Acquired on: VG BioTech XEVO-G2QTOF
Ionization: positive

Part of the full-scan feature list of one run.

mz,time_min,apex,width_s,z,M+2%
607.293,11.41,5.2e5,4,1,9
622.280,11.41,4.3e3,4,-,-
607.586,11.41,2.8e3,2,1,-
606.286,11.41,1.5e4,4,-,-
1253.536,11.41,2.5e3,4,-,-
1251.533,11.41,5.5e3,4,-,-
656.281,11.41,3.6e3,4,1,-
640.287,11.41,2.6e3,5,1,-
1252.533,11.42,4.7e3,4,-,-
637.303,11.45,9.8e3,3,1,-
646.253,11.45,4.3e3,6,-,-
675.260,11.45,3.2e3,3,-,-
85.077,11.47,2.5e3,27,-,-
653.296,11.49,2.8e3,2,-,-
429.240,11.50,5.3e3,4,1,-
391.285,11.50,5.3e3,4,1,7
149.024,11.50,2.4e3,3,-,-
809.536,11.53,2.5e3,1,1,-
721.486,11.56,3.6e3,6,-,-
853.564,11.57,3.8e3,8,1,-
809.538,11.57,3.7e3,5,-,-
897.591,11.57,3.4e3,7,-,-
147.932,11.57,3.4e3,81,-,-
677.460,11.58,3.8e3,5,-,-
765.512,11.59,3.6e3,7,-,-
633.434,11.59,3.4e3,5,-,-
589.407,11.59,2.6e3,5,-,-
785.459,11.60,4.3e3,4,1,20
525.225,11.71,4.6e3,7,-,-
338.343,11.89,1.4e4,3,1,3
188.959,12.06,3.9e3,81,-,-
149.932,12.13,3.2e3,81,-,-
190.958,12.16,3.5e3,81,-,-
144.983,12.58,3.5e3,5,-,-
102.129,12.60,3.2e3,7,-,-
128.108,12.72,3.1e3,7,-,-
142.123,12.77,3.4e3,3,1,-
151.035,12.77,3.2e3,1,-,-
184.986,12.78,4.3e4,1,-,-
186.982,12.78,1.7e4,1,-,-
381.080,12.78,1.5e4,1,1,10
140.996,12.78,1.2e4,1,1,39
139.989,12.78,1.2e4,1,-,-
433.148,12.78,7.1e3,1,1,15
143.959,12.78,5.5e3,1,-,-
141.984,12.78,4.7e3,1,-,-
176.092,12.78,3.8e3,1,1,-
365.107,12.78,3.6e3,1,-,-
160.097,12.78,2.8e3,1,-,-
106.087,12.78,9.1e3,1,1,-
223.989,12.78,5.9e3,2,1,6
182.963,12.79,3.5e3,2,-,-
130.051,12.79,3.1e3,2,-,-
184.986,12.80,3.4e4,2,1,38
141.984,12.80,5.1e3,2,-,-
143.959,12.80,4.9e3,2,1,-
142.991,12.80,4.0e3,2,-,-
140.996,12.80,9.0e3,2,-,-
90.507,12.80,8.8e3,2,-,-
111.522,12.80,6.4e3,2,-,-
113.017,12.80,3.9e3,3,-,-
111.021,12.80,5.5e4,3,-,-
112.018,12.80,2.3e4,3,-,-
91.505,12.80,4.1e3,2,-,-
112.519,12.80,4.0e3,2,-,-
156.991,12.80,2.7e3,3,-,-
139.988,12.80,1.3e4,2,-,-
110.021,13.02,4.6e3,12,-,-
113.964,13.07,2.6e3,27,-,-
182.986,13.10,3.9e3,23,-,-
158.962,13.25,7.0e3,32,-,-
130.967,13.25,3.7e3,26,-,-
